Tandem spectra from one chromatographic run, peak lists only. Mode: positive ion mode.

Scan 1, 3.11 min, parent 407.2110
|mz|Intensity|
|-----|-----|
|130.1594|40|
|132.1071|22|
|139.0542|15|
|164.1088|17|
|195.0030|14|
|196.1342|28|
|212.1286|15|
|230.1396|24|
|230.1566|14|
|277.1842|12|
|279.1012|11|
|323.1844|26|
|323.1979|100|
|323.2175|13|

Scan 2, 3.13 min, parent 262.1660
|mz|Intensity|
|-----|-----|
|70.0659|9|
|88.0780|21|
|106.0858|23|
|109.0808|13|
|116.0718|30|
|120.0836|100|
|130.0595|20|
|134.0947|12|
|156.1446|13|
|157.0787|14|
|161.0854|10|
|244.1868|26|
|244.1981|13|
|245.2036|16|

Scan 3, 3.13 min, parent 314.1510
|mz|Intensity|
|-----|-----|
|87.0492|22|
|89.0560|18|
|89.0608|26|
|103.0388|100|
|109.0688|12|
|109.0808|19|
|112.1152|14|
|131.0682|22|
|133.0856|20|
|135.0872|22|
|181.0841|11|
|195.0833|13|
|204.1170|39|
|296.1882|24|

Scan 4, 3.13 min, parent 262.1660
|mz|Intensity|
|-----|-----|
|88.0750|21|
|93.0741|12|
|103.0564|17|
|103.0624|14|
|116.0681|21|
|120.0769|45|
|120.0856|100|
|157.0760|12|
|158.0672|16|
|185.0534|13|
|200.1108|19|
|244.1911|35|
|244.2041|18|
|245.1943|22|

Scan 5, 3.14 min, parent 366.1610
|mz|Intensity|
|-----|-----|
|145.0206|14|
|154.1272|27|
|157.1067|12|
|187.0342|21|
|189.0479|30|
|204.1452|15|
|233.0721|89|
|247.0847|12|
|266.1829|29|
|277.0943|62|
|277.1106|27|
|305.1782|12|
|321.1251|100|
|321.1393|17|

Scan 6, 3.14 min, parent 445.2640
|mz|Intensity|
|-----|-----|
|86.0987|24|
|141.0201|23|
|175.1155|15|
|197.1428|14|
|229.1634|37|
|271.1937|15|
|277.1687|18|
|291.1018|17|
|348.1953|21|
|383.2008|16|
|391.2583|59|
|392.2481|27|
|409.2736|100|
|427.2890|42|

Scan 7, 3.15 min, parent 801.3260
|mz|Intensity|
|-----|-----|
|410.1168|6|
|491.1405|2|
|493.1564|2|
|509.6657|5|
|535.2563|2|
|545.1069|2|
|564.1052|4|
|597.1839|3|
|607.7560|5|
|738.6335|3|
|769.2772|2|
|783.3194|6|
|784.3428|7|
|801.3312|100|

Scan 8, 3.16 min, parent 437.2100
|mz|Intensity|
|-----|-----|
|120.0874|11|
|213.0948|8|
|280.1622|18|
|280.1773|8|
|281.1364|9|
|281.1696|21|
|292.1624|100|
|293.1601|23|
|295.1237|9|
|300.1369|11|
|324.0865|9|
|337.2128|8|
|354.6512|19|
|437.2128|40|

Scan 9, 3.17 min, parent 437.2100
|mz|Intensity|
|-----|-----|
|240.0300|54|
|264.1462|63|
|271.2156|57|
|278.1287|75|
|280.1634|80|
|280.1837|54|
|281.1442|100|
|281.1631|57|
|292.1625|61|
|293.1638|63|
|293.1916|63|
|324.1212|48|
|402.2409|52|
|426.6984|63|

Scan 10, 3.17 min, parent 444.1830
|mz|Intensity|
|-----|-----|
|85.0299|48|
|97.0364|25|
|115.0336|20|
|127.0404|30|
|141.0146|27|
|141.0217|100|
|145.0474|47|
|145.0535|20|
|163.0635|24|
|225.1153|15|
|228.1158|13|
|260.1715|14|
|373.2494|18|
|391.2662|25|

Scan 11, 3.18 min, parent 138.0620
|mz|Intensity|
|-----|-----|
|55.9431|5|
|77.0402|12|
|79.0553|9|
|80.0635|5|
|81.0750|6|
|92.0634|4|
|93.0488|4|
|106.0625|8|
|106.0714|12|
|111.0458|8|
|113.0459|7|
|120.0828|42|
|121.0886|100|
|124.1018|4|

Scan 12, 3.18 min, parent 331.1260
|mz|Intensity|
|-----|-----|
|84.0421|38|
|126.0972|48|
|130.0538|35|
|134.0876|36|
|138.0965|46|
|145.0952|37|
|156.1382|48|
|187.1499|100|
|197.1449|54|
|228.1780|46|
|250.0685|44|
|269.1091|36|
|314.1355|40|
|331.1303|42|

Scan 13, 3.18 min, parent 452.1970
|mz|Intensity|
|-----|-----|
|129.1035|55|
|132.0986|54|
|166.1285|100|
|174.0394|57|
|203.0548|55|
|237.0419|43|
|303.1288|74|
|309.2084|100|
|319.1658|44|
|353.1223|43|
|363.7048|48|
|408.2699|96|
|434.2306|52|
|435.2513|54|

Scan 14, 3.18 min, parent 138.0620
|mz|Intensity|
|-----|-----|
|77.0378|13|
|79.0472|6|
|79.0529|7|
|91.0576|8|
|94.0679|5|
|94.0716|10|
|96.9701|10|
|106.0642|21|
|108.0839|5|
|120.0725|5|
|120.0852|25|
|121.0894|100|
|122.0897|7|
|123.1016|6|

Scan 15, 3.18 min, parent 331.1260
|mz|Intensity|
|-----|-----|
|72.0478|58|
|114.0938|100|
|119.0859|52|
|130.0977|64|
|138.0714|48|
|139.0744|64|
|149.0778|51|
|153.0955|63|
|186.0661|73|
|215.1492|64|
|249.1700|54|
|271.1337|52|
|272.1146|72|
|272.1690|48|

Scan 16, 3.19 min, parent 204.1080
|mz|Intensity|
|-----|-----|
|107.0744|39|
|108.0809|14|
|115.0561|7|
|131.0695|8|
|132.0823|13|
|133.0811|7|
|146.0969|100|
|147.1005|16|
|160.0827|9|
|160.0975|5|
|160.1154|29|
|174.0964|5|
|177.1291|5|
|189.1243|5|

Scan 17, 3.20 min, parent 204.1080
|mz|Intensity|
|-----|-----|
|104.0263|6|
|107.0714|9|
|107.0774|14|
|121.0850|7|
|131.0536|8|
|132.0906|6|
|145.0910|7|
|146.0966|100|
|146.1048|27|
|160.1142|7|
|161.1230|12|
|162.1336|6|
|186.1259|10|
|187.1399|6|

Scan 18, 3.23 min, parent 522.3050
|mz|Intensity|
|-----|-----|
|130.0572|49|
|185.0551|53|
|229.1217|57|
|240.1044|61|
|261.0817|53|
|295.1751|61|
|345.1577|72|
|357.1251|100|
|378.7530|75|
|383.1722|65|
|436.1559|49|
|478.3238|89|
|504.3208|89|
|505.1535|54|

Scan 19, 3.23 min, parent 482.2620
|mz|Intensity|
|-----|-----|
|72.0849|10|
|169.1013|15|
|196.0817|10|
|213.1224|70|
|214.1338|25|
|281.1581|11|
|307.1144|100|
|307.1346|23|
|315.1201|12|
|322.1891|18|
|350.1996|25|
|379.2256|11|
|409.0990|12|
|464.2470|14|

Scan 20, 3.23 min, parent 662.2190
|mz|Intensity|
|-----|-----|
|215.1038|13|
|262.1547|9|
|317.1048|20|
|357.1358|8|
|362.1244|8|
|382.1374|13|
|388.8930|10|
|399.1538|8|
|401.0497|7|
|404.1522|10|
|516.2225|8|
|582.2543|14|
|616.6494|21|
|662.2175|100|

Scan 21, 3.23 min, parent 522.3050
|mz|Intensity|
|-----|-----|
|85.0366|72|
|163.0295|61|
|244.1194|61|
|287.1027|93|
|297.1334|80|
|310.1237|91|
|318.6809|100|
|375.2098|91|
|376.0669|87|
|414.3082|72|
|432.2154|65|
|443.1765|93|
|479.2851|72|
|505.3001|96|

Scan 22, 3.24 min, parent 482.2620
|mz|Intensity|
|-----|-----|
|120.0797|9|
|122.0258|10|
|169.0931|18|
|213.1229|56|
|238.0551|10|
|251.1015|10|
|267.1743|11|
|272.0590|10|
|282.0420|9|
|307.1178|100|
|324.2307|9|
|353.2321|13|
|388.1937|17|
|447.2745|17|

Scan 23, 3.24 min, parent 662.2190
|mz|Intensity|
|-----|-----|
|110.0727|53|
|199.1111|56|
|227.1046|60|
|238.1464|54|
|253.0793|58|
|362.2702|58|
|373.1360|56|
|391.0753|98|
|397.1203|56|
|475.1901|83|
|543.7383|100|
|545.1882|54|
|593.0012|54|
|654.7593|61|

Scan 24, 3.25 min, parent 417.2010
|mz|Intensity|
|-----|-----|
|86.0998|70|
|116.0690|64|
|127.0769|80|
|138.0254|56|
|145.9918|56|
|158.0646|78|
|160.0845|64|
|173.0679|67|
|174.1504|84|
|178.0379|64|
|239.0824|98|
|359.1388|61|
|364.2211|100|
|381.1873|56|

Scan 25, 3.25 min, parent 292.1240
|mz|Intensity|
|-----|-----|
|107.0971|15|
|130.0509|16|
|136.0428|35|
|145.0755|21|
|147.0471|23|
|174.0538|15|
|175.0743|12|
|192.0583|26|
|192.0712|33|
|210.0782|100|
|210.9985|19|
|211.1214|16|
|221.1232|12|
|275.1400|13|

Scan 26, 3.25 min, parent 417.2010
|mz|Intensity|
|-----|-----|
|112.1178|75|
|156.1360|52|
|174.1509|77|
|200.1750|58|
|232.1618|85|
|239.0976|61|
|243.0744|74|
|251.0921|81|
|262.9933|72|
|295.0461|55|
|295.1876|65|
|318.0944|69|
|324.0013|54|
|359.1438|100|

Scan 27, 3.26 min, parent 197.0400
|mz|Intensity|
|-----|-----|
|107.0838|5|
|115.0572|8|
|127.0563|6|
|142.0637|10|
|152.0493|21|
|153.0547|7|
|154.0671|16|
|168.0691|7|
|169.0832|18|
|170.0635|9|
|170.0782|14|
|179.0615|100|
|179.0712|18|
|180.0700|7|

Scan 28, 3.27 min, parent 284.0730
|mz|Intensity|
|-----|-----|
|107.0914|6|
|111.0580|37|
|112.1119|6|
|137.0549|9|
|150.1117|6|
|152.0738|6|
|155.0777|6|
|195.0818|12|
|222.1104|15|
|223.1117|92|
|224.1015|5|
|267.0992|100|
|267.1114|58|
|268.1077|20|

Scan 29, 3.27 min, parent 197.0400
|mz|Intensity|
|-----|-----|
|91.0514|6|
|96.0544|6|
|115.0506|9|
|122.1019|5|
|126.0495|7|
|137.0797|8|
|142.0689|23|
|142.0799|5|
|150.0567|5|
|152.0498|7|
|168.0677|8|
|169.0768|14|
|179.0619|100|
|181.0561|6|

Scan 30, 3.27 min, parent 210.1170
|mz|Intensity|
|-----|-----|
|91.0539|10|
|92.0583|12|
|94.0620|17|
|98.0620|12|
|103.0524|10|
|123.0905|13|
|124.9970|14|
|128.9654|27|
|136.0223|22|
|138.0568|13|
|164.0188|100|
|165.0167|13|
|179.0786|12|
|194.0982|9|

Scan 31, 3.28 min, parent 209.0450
|mz|Intensity|
|-----|-----|
|93.0711|17|
|94.0656|23|
|97.0320|16|
|105.0712|22|
|107.0561|14|
|109.0124|28|
|133.0919|17|
|136.0197|33|
|136.0300|56|
|146.0593|39|
|146.0682|18|
|164.0141|70|
|164.0217|100|
|166.0406|14|

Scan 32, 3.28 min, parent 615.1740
|mz|Intensity|
|-----|-----|
|173.1073|6|
|204.0835|5|
|348.1094|12|
|417.1214|11|
|418.2215|5|
|436.8549|4|
|439.1591|100|
|439.6732|5|
|440.1552|12|
|531.2479|7|
|615.1806|49|

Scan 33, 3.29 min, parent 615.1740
|mz|Intensity|
|-----|-----|
|194.0942|5|
|229.1225|10|
|251.0714|7|
|348.1060|6|
|348.1166|14|
|372.1048|5|
|375.1779|4|
|417.1310|6|
|439.1584|100|
|440.1562|9|
|579.9592|4|
|580.7598|4|
|603.9011|4|

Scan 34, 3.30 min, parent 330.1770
|mz|Intensity|
|-----|-----|
|99.0663|36|
|105.0722|34|
|110.1034|47|
|127.0518|31|
|149.0306|30|
|150.0616|33|
|151.0462|30|
|217.1226|29|
|270.1606|55|
|270.1960|48|
|284.2043|41|
|312.1973|100|
|312.2155|28|
|313.2050|94|

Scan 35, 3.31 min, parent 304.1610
|mz|Intensity|
|-----|-----|
|101.0571|25|
|130.0662|61|
|130.0862|30|
|143.1066|28|
|156.1389|38|
|160.0847|20|
|164.0454|33|
|204.9798|39|
|204.9936|28|
|230.1542|100|
|231.1592|20|
|244.1582|24|
|244.1735|29|
|289.1683|29|

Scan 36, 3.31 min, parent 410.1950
|mz|Intensity|
|-----|-----|
|102.0728|64|
|124.1165|98|
|163.1116|79|
|166.0927|64|
|194.0813|56|
|211.0408|77|
|237.1620|100|
|265.1106|70|
|266.1172|56|
|281.1574|64|
|309.0773|55|
|348.2050|76|
|376.2523|76|
|393.2818|72|

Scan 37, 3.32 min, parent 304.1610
|mz|Intensity|
|-----|-----|
|72.0529|22|
|95.0649|15|
|120.0807|17|
|130.0652|29|
|144.0795|15|
|146.0993|27|
|156.1347|23|
|158.0561|22|
|158.0648|50|
|173.0654|22|
|173.0782|15|
|230.1561|100|
|244.1712|49|
|245.1727|35|

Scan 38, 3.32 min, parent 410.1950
|mz|Intensity|
|-----|-----|
|105.0694|47|
|136.0751|40|
|177.1196|45|
|185.0606|45|
|204.1099|69|
|241.1307|100|
|251.1430|41|
|266.1851|43|
|296.1529|55|
|327.3899|47|
|357.2640|57|
|360.1319|44|
|365.1418|65|
|375.2578|50|

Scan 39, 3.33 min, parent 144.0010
|mz|Intensity|
|-----|-----|
|89.0408|100|
|91.0524|9|
|91.0611|12|
|101.0463|10|
|105.0680|9|
|115.0554|25|
|116.0484|82|
|116.0649|39|
|117.0494|8|
|117.0655|9|
|127.0502|11|
|127.0557|10|
|128.0463|6|
|129.0633|13|

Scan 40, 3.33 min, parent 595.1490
|mz|Intensity|
|-----|-----|
|325.0720|22|
|326.0771|19|
|379.0917|37|
|403.0796|21|
|409.0886|24|
|427.1082|53|
|428.1167|33|
|439.1113|72|
|445.1073|20|
|457.1159|100|
|499.1278|20|
|512.1384|20|
|523.1364|31|
|541.1317|22|

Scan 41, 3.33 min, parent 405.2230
|mz|Intensity|
|-----|-----|
|86.1021|100|
|110.0729|92|
|135.1162|71|
|164.0374|40|
|213.0699|43|
|242.0984|46|
|243.1047|53|
|245.1358|46|
|251.0792|54|
|263.0823|44|
|315.1483|60|
|342.2177|56|
|345.1806|76|
|387.1589|56|

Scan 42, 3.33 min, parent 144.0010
|mz|Intensity|
|-----|-----|
|88.1188|6|
|89.0399|53|
|91.0583|10|
|103.0595|14|
|105.0768|7|
|115.0534|20|
|115.0603|8|
|116.0490|100|
|117.0461|4|
|129.0792|7|
|142.0651|6|

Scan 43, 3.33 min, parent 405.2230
|mz|Intensity|
|-----|-----|
|114.0972|100|
|145.0802|79|
|156.0767|64|
|158.0824|49|
|160.0657|63|
|161.0823|64|
|199.0502|69|
|260.0613|60|
|287.1144|52|
|290.0642|49|
|347.6890|51|
|348.6703|98|
|387.1955|49|
|388.2635|80|

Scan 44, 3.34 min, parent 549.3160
|mz|Intensity|
|-----|-----|
|181.0873|30|
|186.1275|56|
|260.0870|40|
|276.0452|42|
|287.9937|36|
|298.0990|40|
|318.1449|37|
|388.0906|40|
|391.0403|47|
|393.2569|100|
|405.2488|46|
|410.2022|32|
|440.6813|30|
|490.2787|37|

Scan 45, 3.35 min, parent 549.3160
|mz|Intensity|
|-----|-----|
|186.0482|60|
|301.1976|54|
|309.1391|68|
|320.0791|65|
|331.0644|75|
|338.1719|56|
|371.1259|56|
|405.2444|100|
|438.2865|67|
|450.1720|54|
|459.6821|60|
|490.1686|53|
|520.2173|79|
|533.1725|82|

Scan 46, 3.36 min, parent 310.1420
|mz|Intensity|
|-----|-----|
|110.0732|38|
|110.0792|18|
|119.0856|13|
|139.0505|21|
|149.0297|19|
|156.1072|14|
|159.0759|12|
|236.0117|12|
|264.1671|100|
|264.1795|70|
|270.1085|12|
|274.1917|12|
|292.1941|11|
|293.0512|12|

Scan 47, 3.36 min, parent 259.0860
|mz|Intensity|
|-----|-----|
|93.0732|13|
|99.0876|13|
|114.0936|100|
|120.0796|11|
|130.0612|18|
|139.0725|40|
|139.0807|18|
|159.0526|23|
|172.0809|12|
|183.0506|12|
|191.1461|19|
|214.1448|13|
|229.0850|11|
|241.0193|26|

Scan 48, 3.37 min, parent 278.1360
|mz|Intensity|
|-----|-----|
|121.0907|44|
|134.1006|4|
|201.0466|100|
|232.1661|4|
|232.1760|5|

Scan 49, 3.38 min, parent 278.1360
|mz|Intensity|
|-----|-----|
|121.0891|25|
|173.0533|5|
|201.0475|100|

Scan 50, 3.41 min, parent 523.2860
|mz|Intensity|
|-----|-----|
|213.1334|34|
|219.0781|37|
|225.1521|26|
|255.1239|26|
|293.1305|49|
|295.1856|27|
|309.9841|28|
|347.1623|100|
|347.1817|72|
|441.0551|37|
|453.2966|43|
|466.2502|32|
|470.6582|26|
|480.1289|37|

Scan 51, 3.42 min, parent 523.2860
|mz|Intensity|
|-----|-----|
|146.1250|36|
|164.0990|37|
|186.0291|41|
|213.1255|36|
|220.1345|86|
|262.0851|38|
|267.0142|42|
|347.1717|96|
|347.1846|39|
|348.1731|100|
|381.2201|40|
|386.9696|39|
|461.3319|36|
|474.1712|36|

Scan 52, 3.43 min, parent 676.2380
|mz|Intensity|
|-----|-----|
|201.0884|61|
|277.0277|52|
|321.2050|57|
|339.1648|80|
|412.0168|54|
|491.0805|54|
|514.7264|100|
|526.1635|61|
|526.5257|75|
|563.6691|55|
|581.0648|55|
|613.3527|82|
|636.1754|64|
|658.8044|70|

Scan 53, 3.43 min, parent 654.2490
|mz|Intensity|
|-----|-----|
|156.0113|69|
|168.0889|42|
|263.1185|58|
|281.0589|63|
|324.0806|50|
|355.0643|49|
|472.2339|64|
|491.2413|48|
|554.1624|45|
|554.1830|42|
|587.2377|100|
|619.2178|63|
|620.3223|63|
|625.2645|42|

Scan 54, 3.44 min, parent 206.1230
|mz|Intensity|
|-----|-----|
|107.0540|7|
|107.0631|17|
|121.0882|40|
|121.0958|10|
|122.0952|13|
|147.1125|9|
|158.0964|29|
|159.1048|100|
|160.1095|29|
|160.1204|17|
|172.1155|8|
|173.1206|7|
|188.1430|55|
|188.1560|9|

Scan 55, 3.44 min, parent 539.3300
|mz|Intensity|
|-----|-----|
|86.0970|20|
|100.0387|20|
|167.1232|43|
|186.1312|34|
|267.1336|23|
|355.2383|33|
|356.2436|24|
|373.2542|22|
|412.3659|22|
|420.1740|31|
|459.1767|26|
|478.1924|24|
|521.3481|100|
|522.3454|28|

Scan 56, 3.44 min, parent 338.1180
|mz|Intensity|
|-----|-----|
|70.0663|20|
|112.0905|11|
|129.1103|12|
|133.1105|20|
|137.9789|10|
|145.0317|12|
|146.0207|21|
|174.0189|10|
|192.0278|100|
|192.0348|47|
|192.1092|20|
|205.0733|10|
|249.0855|13|
|278.1710|21|

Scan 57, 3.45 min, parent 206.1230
|mz|Intensity|
|-----|-----|
|105.0738|12|
|107.0530|12|
|107.0636|22|
|121.0891|81|
|121.0978|17|
|145.0956|8|
|158.0967|55|
|159.0987|19|
|159.1083|100|
|160.1090|25|
|160.1177|14|
|173.1159|11|
|188.1440|50|
|189.1465|12|

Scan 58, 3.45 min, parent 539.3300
|mz|Intensity|
|-----|-----|
|167.1156|26|
|184.1013|19|
|191.0853|24|
|194.1462|25|
|213.1233|24|
|273.2300|35|
|355.2268|19|
|358.0651|18|
|369.2420|30|
|390.2282|18|
|480.1625|32|
|521.3417|100|
|522.3390|23|
|522.3562|36|

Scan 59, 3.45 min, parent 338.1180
|mz|Intensity|
|-----|-----|
|109.1051|9|
|118.0587|9|
|121.0319|9|
|129.0943|9|
|129.1141|13|
|181.0531|15|
|191.0940|19|
|192.0312|100|
|192.0457|18|
|222.1189|12|
|257.0934|9|
|282.0946|11|
|320.1442|15|
|321.1485|29|

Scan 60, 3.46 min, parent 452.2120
|mz|Intensity|
|-----|-----|
|122.0271|16|
|168.0787|10|
|211.1116|5|
|230.0827|11|
|272.0406|7|
|280.0719|6|
|291.1262|5|
|338.2109|6|
|352.2213|100|
|353.2204|15|
|408.2738|8|
|408.2885|7|
|409.0659|6|
|434.2266|5|

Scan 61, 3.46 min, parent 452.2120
|mz|Intensity|
|-----|-----|
|114.0895|5|
|137.0607|6|
|223.1362|6|
|267.1797|5|
|273.0443|6|
|283.0723|5|
|294.1844|6|
|338.2025|6|
|352.2217|100|
|353.2340|11|
|364.2144|5|
|417.1493|5|
|434.2770|15|
|435.1810|6|

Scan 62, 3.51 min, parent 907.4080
|mz|Intensity|
|-----|-----|
|386.1790|41|
|397.2393|87|
|465.7693|59|
|553.1220|39|
|597.2778|39|
|607.1161|47|
|710.0807|42|
|754.3397|45|
|758.7947|78|
|833.1757|55|
|842.3528|71|
|890.6360|80|
|901.4102|46|
|901.7191|100|

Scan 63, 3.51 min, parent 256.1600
|mz|Intensity|
|-----|-----|
|67.0598|6|
|93.0682|8|
|95.0869|100|
|95.0931|29|
|121.0698|5|
|138.0909|12|
|138.0988|7|
|139.0801|5|
|174.0564|5|

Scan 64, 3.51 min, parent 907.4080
|mz|Intensity|
|-----|-----|
|303.0718|3|
|394.2196|4|
|527.2031|3|
|585.1493|4|
|615.1368|5|
|619.2736|4|
|742.3214|4|
|794.3481|4|
|867.8940|3|
|873.7113|4|
|901.7526|13|
|902.4226|6|
|903.2090|4|
|907.3994|100|

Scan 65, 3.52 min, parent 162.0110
|mz|Intensity|
|-----|-----|
|72.9983|7|
|77.0398|9|
|88.0200|100|
|88.0253|65|
|89.0230|4|
|93.0569|6|
|102.0405|7|
|103.0603|10|
|105.0299|8|
|129.0743|5|
|144.0547|5|
|146.0836|6|
|147.0872|6|
|147.1111|5|

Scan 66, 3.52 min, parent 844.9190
|mz|Intensity|
|-----|-----|
|157.0863|55|
|268.1383|43|
|612.2190|55|
|668.1198|42|
|677.1696|47|
|707.8107|58|
|711.3366|51|
|711.8278|100|
|734.3401|43|
|800.1339|53|
|809.3813|66|
|822.4872|73|
|826.3710|44|
|842.1259|57|

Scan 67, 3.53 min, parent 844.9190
|mz|Intensity|
|-----|-----|
|244.1399|60|
|410.2216|63|
|451.2104|46|
|464.2892|90|
|514.2246|39|
|564.0386|100|
|654.9641|39|
|756.5884|40|
|760.8884|45|
|764.2937|54|
|827.3437|51|
|841.1964|52|
|841.7922|46|
|844.9101|48|

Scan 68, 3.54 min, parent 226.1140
|mz|Intensity|
|-----|-----|
|120.0827|4|
|124.0753|7|
|125.0840|4|
|139.0142|4|
|152.0697|53|
|153.0798|35|
|153.0907|8|
|154.0854|10|
|164.0729|7|
|166.0841|4|
|178.0871|10|
|190.1355|5|
|208.1362|100|
|209.1343|8|

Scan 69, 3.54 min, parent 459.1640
|mz|Intensity|
|-----|-----|
|123.0924|72|
|131.0822|55|
|155.0941|76|
|173.1005|100|
|173.1127|47|
|174.1487|49|
|178.0903|48|
|207.1166|50|
|287.0654|57|
|297.1385|56|
|306.1108|43|
|423.2478|42|
|424.1561|45|
|441.1845|59|

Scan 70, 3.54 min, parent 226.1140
|mz|Intensity|
|-----|-----|
|98.9636|9|
|124.0751|9|
|127.0572|9|
|130.0676|10|
|139.0927|13|
|152.0702|100|
|152.0778|48|
|153.0843|33|
|154.0841|25|
|164.0684|24|
|178.0882|16|
|178.0988|11|
|208.1223|12|
|208.1370|89|

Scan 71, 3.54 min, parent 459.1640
|mz|Intensity|
|-----|-----|
|98.0996|76|
|133.0937|50|
|162.0935|50|
|173.1018|100|
|223.1462|73|
|231.1291|56|
|267.1538|52|
|301.1106|89|
|314.1106|56|
|382.1357|52|
|423.2408|60|
|441.1752|54|
|443.3872|56|
|451.7006|62|

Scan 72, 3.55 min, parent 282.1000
|mz|Intensity|
|-----|-----|
|98.0959|26|
|100.0805|13|
|107.0702|19|
|109.1080|21|
|112.1150|13|
|116.1091|23|
|144.1053|100|
|145.1113|15|
|151.0515|12|
|165.0275|14|
|178.0901|18|
|223.0975|14|
|246.1560|14|
|247.1492|12|

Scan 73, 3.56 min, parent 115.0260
|mz|Intensity|
|-----|-----|
|65.0399|19|
|74.0037|26|
|86.0172|29|
|89.0336|16|
|89.0403|100|

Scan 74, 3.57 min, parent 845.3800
|mz|Intensity|
|-----|-----|
|129.1041|21|
|139.9544|9|
|319.0887|16|
|333.0882|10|
|371.2013|8|
|663.9265|9|
|739.1046|27|
|741.8024|10|
|743.3395|10|
|748.3148|10|
|751.2612|17|
|825.3219|10|
|837.3380|12|
|845.3751|100|

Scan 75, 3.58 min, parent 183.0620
|mz|Intensity|
|-----|-----|
|85.0297|9|
|91.0558|24|
|97.9708|19|
|110.0570|9|
|115.0507|34|
|115.0566|100|
|120.0873|9|
|123.0577|12|
|142.0673|23|
|148.1826|16|
|156.0832|20|
|165.0614|10|
|166.0766|10|
|168.0752|37|

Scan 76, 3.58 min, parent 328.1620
|mz|Intensity|
|-----|-----|
|76.0430|22|
|81.0708|17|
|145.1045|19|
|200.9658|18|
|223.0221|19|
|224.0672|19|
|252.1390|52|
|266.1660|19|
|267.1684|19|
|268.1686|35|
|282.1870|70|
|310.1790|100|
|310.1946|23|
|311.1850|19|

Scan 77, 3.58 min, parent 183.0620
|mz|Intensity|
|-----|-----|
|77.0416|23|
|91.0516|24|
|97.9749|29|
|100.9320|17|
|100.9541|28|
|100.9597|26|
|115.0545|100|
|118.0626|13|
|124.8994|13|
|129.0709|19|
|139.0311|21|
|157.0150|17|
|168.0714|37|
|169.0763|20|

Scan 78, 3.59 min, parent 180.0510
|mz|Intensity|
|-----|-----|
|56.9651|29|
|79.0516|19|
|81.0564|20|
|91.0537|23|
|98.9602|20|
|98.9662|39|
|105.0723|19|
|117.0773|46|
|123.0543|21|
|152.0590|34|
|152.0656|100|
|153.0661|34|
|153.0734|32|
|178.0691|65|

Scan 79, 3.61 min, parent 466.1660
|mz|Intensity|
|-----|-----|
|225.1620|19|
|228.1616|16|
|235.0839|25|
|255.1525|42|
|315.1466|16|
|317.1083|14|
|331.1281|15|
|331.1490|28|
|352.2230|51|
|366.1478|18|
|377.1409|100|
|377.1540|28|
|420.1891|37|
|448.2323|15|

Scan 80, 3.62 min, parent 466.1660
|mz|Intensity|
|-----|-----|
|200.1487|44|
|208.0812|39|
|227.1823|41|
|240.1472|53|
|243.1800|37|
|301.1956|61|
|326.0808|50|
|332.1537|46|
|352.2340|43|
|369.1525|100|
|377.1337|43|
|377.1475|49|
|387.2253|57|
|402.1907|52|

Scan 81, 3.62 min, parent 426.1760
|mz|Intensity|
|-----|-----|
|60.0805|17|
|120.0818|30|
|174.0915|33|
|275.1184|64|
|275.1317|24|
|294.6945|13|
|298.1752|13|
|303.1162|100|
|340.2159|13|
|349.1178|28|
|355.2523|13|
|356.2223|15|
|373.2495|40|
|391.2598|22|

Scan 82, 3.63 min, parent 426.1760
|mz|Intensity|
|-----|-----|
|120.0808|50|
|120.0874|26|
|148.0396|31|
|174.0900|26|
|174.0966|30|
|202.0471|26|
|204.0994|28|
|218.1235|75|
|275.1197|96|
|303.1155|67|
|338.2101|41|
|373.2490|100|
|391.2664|34|
|408.2618|29|

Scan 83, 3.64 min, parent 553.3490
|mz|Intensity|
|-----|-----|
|168.1055|27|
|198.1188|25|
|266.1744|27|
|267.1374|34|
|369.2457|46|
|390.2168|35|
|452.2539|40|
|453.3601|24|
|507.1246|36|
|535.2275|27|
|535.3447|48|
|535.3671|100|
|535.3871|27|
|536.3797|28|

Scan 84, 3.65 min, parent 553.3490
|mz|Intensity|
|-----|-----|
|167.1177|26|
|185.1374|21|
|186.1252|35|
|208.1647|15|
|287.2444|16|
|351.2490|22|
|369.2537|36|
|387.2645|31|
|440.1748|22|
|451.2654|20|
|490.2343|18|
|535.3588|100|
|536.3817|35|
|544.2901|22|

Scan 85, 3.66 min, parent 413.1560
|mz|Intensity|
|-----|-----|
|114.0986|41|
|127.0769|50|
|155.0957|29|
|157.1039|39|
|157.1211|31|
|239.0732|100|
|239.0881|33|
|241.0898|31|
|251.1499|28|
|263.1288|36|
|336.1205|27|
|365.0893|31|
|377.2824|35|
|378.1540|52|

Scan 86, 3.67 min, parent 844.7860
|mz|Intensity|
|-----|-----|
|344.1997|22|
|375.2616|19|
|662.7558|16|
|692.7732|16|
|710.3523|28|
|784.7045|18|
|825.8531|22|
|839.3976|23|
|840.7856|24|
|841.3804|18|
|841.5877|22|
|841.6130|28|
|841.6380|21|
|844.7966|100|

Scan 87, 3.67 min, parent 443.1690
|mz|Intensity|
|-----|-----|
|72.0829|22|
|114.0997|17|
|157.1141|78|
|201.1264|17|
|213.1244|16|
|260.0528|15|
|269.0837|100|
|269.0972|19|
|270.0865|21|
|287.0931|56|
|319.1533|20|
|407.2581|54|
|408.2655|17|
|425.2774|24|

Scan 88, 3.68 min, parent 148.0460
|mz|Intensity|
|-----|-----|
|90.0417|4|
|91.0565|7|
|102.0385|4|
|103.0542|36|
|104.0667|6|
|106.0695|12|
|130.0667|100|
|131.0511|5|
|133.0512|7|

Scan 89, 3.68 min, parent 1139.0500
|mz|Intensity|
|-----|-----|
|129.0664|27|
|692.1245|41|
|995.6528|30|
|1091.7012|66|
|1096.7177|30|
|1099.0203|39|
|1105.3851|34|
|1124.6439|46|
|1133.0222|100|
|1133.3488|60|
|1133.7111|61|
|1133.9951|31|
|1134.0260|30|
|1139.0431|33|

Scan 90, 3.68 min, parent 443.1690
|mz|Intensity|
|-----|-----|
|116.0738|18|
|157.1076|15|
|186.1124|14|
|201.1251|16|
|229.1311|14|
|269.0830|100|
|270.0875|24|
|285.0809|14|
|287.0849|14|
|287.0968|33|
|299.1951|14|
|371.2467|21|
|390.2159|15|
|407.2534|35|

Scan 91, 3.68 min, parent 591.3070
|mz|Intensity|
|-----|-----|
|127.0621|86|
|133.0868|63|
|133.0947|89|
|141.0188|67|
|151.1035|59|
|157.1061|64|
|181.0611|64|
|188.1106|66|
|300.1089|66|
|305.1374|59|
|345.1420|63|
|365.1754|100|
|425.4877|66|
|503.2778|76|

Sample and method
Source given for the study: cover crops
Preparation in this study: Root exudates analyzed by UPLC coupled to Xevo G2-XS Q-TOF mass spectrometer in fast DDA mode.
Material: root exudate
Dataset: CoverCrop RootExudates LCMS/MS DDA
Keywords: cover crops
